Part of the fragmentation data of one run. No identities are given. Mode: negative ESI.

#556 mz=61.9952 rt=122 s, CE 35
**s (over 33%)** 61.9872 61.9952
**w (up to 8%)** 60.9919

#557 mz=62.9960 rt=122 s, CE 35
**s (over 33%)** 62.9962
**w (up to 8%)** 60.9919

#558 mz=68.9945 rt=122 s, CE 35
**s (over 33%)** 68.9946
**w (up to 8%)** 51.0058

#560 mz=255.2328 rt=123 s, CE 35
**s (over 33%)** 255.2329

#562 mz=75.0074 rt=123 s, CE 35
**s (over 33%)** 75.0076
**m (8 to 33%)** 59.9661
**w (up to 8%)** 68.8208 69.0976 50.0619

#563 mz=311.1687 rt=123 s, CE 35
**s (over 33%)** 311.1688
**m (8 to 33%)** 183.0114 188.9388
**w (up to 8%)** 204.9126 166.0534 206.9491 184.0190 56.9945 227.0246 79.9561 198.0356 170.0033 68.8861 75.0653 133.8315 97.9384 74.9201 273.0429 271.9797 148.8994 54.9394 85.0113

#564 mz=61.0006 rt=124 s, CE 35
**s (over 33%)** 60.9919

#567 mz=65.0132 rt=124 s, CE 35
**s (over 33%)** 65.0133
**w (up to 8%)** 64.0056 64.9691

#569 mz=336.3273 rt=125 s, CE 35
**s (over 33%)** 336.3276
**w (up to 8%)** 58.0286 219.8394 274.8821 254.9072 263.3279 332.1624 272.0627 68.9757 233.8718 51.9636 332.0397 182.0297

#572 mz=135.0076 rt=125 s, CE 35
**s (over 33%)** 91.0177
**m (8 to 33%)** 135.0078
**w (up to 8%)** 65.0020

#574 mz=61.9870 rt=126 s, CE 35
**s (over 33%)** 61.9872 61.9952
**w (up to 8%)** 60.9919

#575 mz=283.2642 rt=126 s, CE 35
**s (over 33%)** 283.2645

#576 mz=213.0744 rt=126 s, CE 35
**s (over 33%)** 213.0783
**m (8 to 33%)** 64.9691 149.1157 63.9613
**w (up to 8%)** 147.1000 142.0043 141.0007 92.0494 93.0528 136.0428 157.0155 137.0464 148.1124 65.9685 156.0117 146.0967 66.9648

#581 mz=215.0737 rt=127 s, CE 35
**s (over 33%)** 215.0738
**m (8 to 33%)** 66.9649 149.1157 65.9571 147.1000
**w (up to 8%)** 144.0083 143.9999 93.0527 159.0108 142.9964 138.0388 92.0495 139.0420 158.0074 171.0192 64.9692 172.0034

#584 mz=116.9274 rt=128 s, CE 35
**s (over 33%)** 116.9274
**m (8 to 33%)** 99.9246
**w (up to 8%)** 73.0283 90.0085

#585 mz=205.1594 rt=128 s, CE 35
**s (over 33%)** 205.1593
**w (up to 8%)** 56.9946 166.0535 59.9841 189.1279

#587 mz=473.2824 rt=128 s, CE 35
**s (over 33%)** 473.2830
**w (up to 8%)** 205.1595 457.2518 220.8819 160.0051 325.0011 326.6893 434.1220 386.7952 306.3545 84.0326 161.0776

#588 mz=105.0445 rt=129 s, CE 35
**s (over 33%)** 105.0446
**m (8 to 33%)** 64.0181
**w (up to 8%)** 65.0133 78.0338 58.9041

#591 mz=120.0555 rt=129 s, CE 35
**s (over 33%)** 120.0557
**w (up to 8%)** 79.0291 65.9975 103.9191 79.9559 79.0812 93.1231

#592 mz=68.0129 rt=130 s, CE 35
**s (over 33%)** 68.0130 50.0024
**w (up to 8%)** 65.9974

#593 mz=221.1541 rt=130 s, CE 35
**s (over 33%)** 221.1544
**w (up to 8%)** 207.1387 164.0836 127.0753 56.9945 84.9712 81.0443 151.0761 88.0708 154.9466 92.0561 51.9862

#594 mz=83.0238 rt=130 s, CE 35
**s (over 33%)** 83.0238
**w (up to 8%)** 65.0133

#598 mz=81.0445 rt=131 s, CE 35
**s (over 33%)** 81.0446
**m (8 to 33%)** 65.0133
**w (up to 8%)** 64.0181

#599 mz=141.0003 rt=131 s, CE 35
**s (over 33%)** 74.9926 63.9613 141.0006
**m (8 to 33%)** 93.0334 68.8788 68.9499 69.0106 114.1341 85.8946 69.9181
**w (up to 8%)** 60.0090

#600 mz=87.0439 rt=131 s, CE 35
**s (over 33%)** 87.0439
**w (up to 8%)** 64.1507 52.7162 80.8661

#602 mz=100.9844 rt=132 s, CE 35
**s (over 33%)** 56.9946 74.9925 58.0287 65.0022 86.8852 66.9764

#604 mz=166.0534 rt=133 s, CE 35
**s (over 33%)** 166.0536 79.9562
**w (up to 8%)** 80.9640

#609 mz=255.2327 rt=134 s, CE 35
**s (over 33%)** 255.2329

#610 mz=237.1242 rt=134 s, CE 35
**s (over 33%)** 237.1242
**w (up to 8%)** 193.1339 150.1276 210.0781 164.2104 195.0674 183.0668

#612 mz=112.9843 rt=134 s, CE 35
**s (over 33%)** 68.9946
**w (up to 8%)** 112.9846

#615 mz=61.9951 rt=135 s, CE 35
**s (over 33%)** 61.9872 61.9952
**w (up to 8%)** 60.9919

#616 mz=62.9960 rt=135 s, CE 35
**s (over 33%)** 62.9962
**w (up to 8%)** 60.9919

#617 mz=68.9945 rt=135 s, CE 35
**s (over 33%)** 68.9945
**m (8 to 33%)** 69.0082

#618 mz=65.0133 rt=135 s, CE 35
**s (over 33%)** 65.0133
**w (up to 8%)** 64.0055 64.9691

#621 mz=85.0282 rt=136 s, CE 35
**s (over 33%)** 85.0283
**w (up to 8%)** 65.0496 68.8906

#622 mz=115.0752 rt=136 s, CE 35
**s (over 33%)** 115.0753
**w (up to 8%)** 68.9945 97.9303 71.0126 73.0395 71.9475 71.0489 71.9522 54.8933 89.0471

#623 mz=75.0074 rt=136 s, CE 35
**s (over 33%)** 75.0076
**m (8 to 33%)** 59.9661
**w (up to 8%)** 58.7674 59.6660 51.3704 63.7639 68.9250

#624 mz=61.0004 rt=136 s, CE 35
**s (over 33%)** 60.9919

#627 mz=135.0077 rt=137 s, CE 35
**s (over 33%)** 91.0177
**m (8 to 33%)** 135.0078
**w (up to 8%)** 65.0134

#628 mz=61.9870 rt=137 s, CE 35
**s (over 33%)** 61.9872 61.9952
**w (up to 8%)** 60.9919

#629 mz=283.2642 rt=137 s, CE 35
**s (over 33%)** 283.2643

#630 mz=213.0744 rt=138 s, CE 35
**s (over 33%)** 213.0781
**m (8 to 33%)** 64.9691 149.1156 63.9612
**w (up to 8%)** 147.0999 142.0042 141.0006 93.0527 92.0494 136.0428 157.0154 65.9684 137.0464 156.0117 148.1122 146.0966 66.9649

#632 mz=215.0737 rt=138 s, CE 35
**s (over 33%)** 215.0737
**m (8 to 33%)** 66.9649 149.1155 65.9570
**w (up to 8%)** 147.0999 144.0082 143.9999 93.0528 92.0494 142.9964 139.0418 138.0387 158.0073 159.0110 171.0192 172.0035

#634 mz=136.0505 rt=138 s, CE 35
**s (over 33%)** 136.0507 118.0400 92.0212 67.0290 65.0133 65.9974 96.0320
**m (8 to 33%)** 94.0399 81.0447 53.0238

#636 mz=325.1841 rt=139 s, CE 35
**s (over 33%)** 325.1845
**m (8 to 33%)** 183.0115
**w (up to 8%)** 184.0196 212.1070 210.8844 227.0400 58.0366 86.8753 81.9891

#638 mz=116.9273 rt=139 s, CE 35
**s (over 33%)** 116.9274
**m (8 to 33%)** 99.9246
**w (up to 8%)** 90.0085 73.0284

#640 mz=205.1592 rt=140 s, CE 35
**s (over 33%)** 205.1594
**w (up to 8%)** 166.0537 56.9946 189.1279 59.9842

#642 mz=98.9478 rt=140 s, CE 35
**s (over 33%)** 98.9479
**w (up to 8%)** 82.9528 58.0287

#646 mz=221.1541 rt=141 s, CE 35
**s (over 33%)** 221.1544
**w (up to 8%)** 207.1386 205.1232 56.9946 114.9368 71.0490 69.0576 164.0834 151.0753 68.0437 127.0756 71.9739

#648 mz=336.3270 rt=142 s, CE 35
**s (over 33%)** 336.3274
**w (up to 8%)** 61.9871 58.0286 318.8899 222.9649 273.1684 331.3232 290.0302 255.3081 67.9514 272.0276 320.7797 268.0054 93.0600

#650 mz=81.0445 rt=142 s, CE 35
**s (over 33%)** 81.0446
**m (8 to 33%)** 65.0134
**w (up to 8%)** 64.0181

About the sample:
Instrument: Q Exactive
Study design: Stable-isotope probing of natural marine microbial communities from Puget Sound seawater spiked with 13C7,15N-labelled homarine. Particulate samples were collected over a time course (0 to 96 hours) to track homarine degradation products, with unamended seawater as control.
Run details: method: HILIC negative mode DDA; material: standard mix of compounds in water; run type: standard; chromatography: HILIC; SeQuant ZIC- pHILIC (150 x 2.1mm,5um); sample source: Standards
Data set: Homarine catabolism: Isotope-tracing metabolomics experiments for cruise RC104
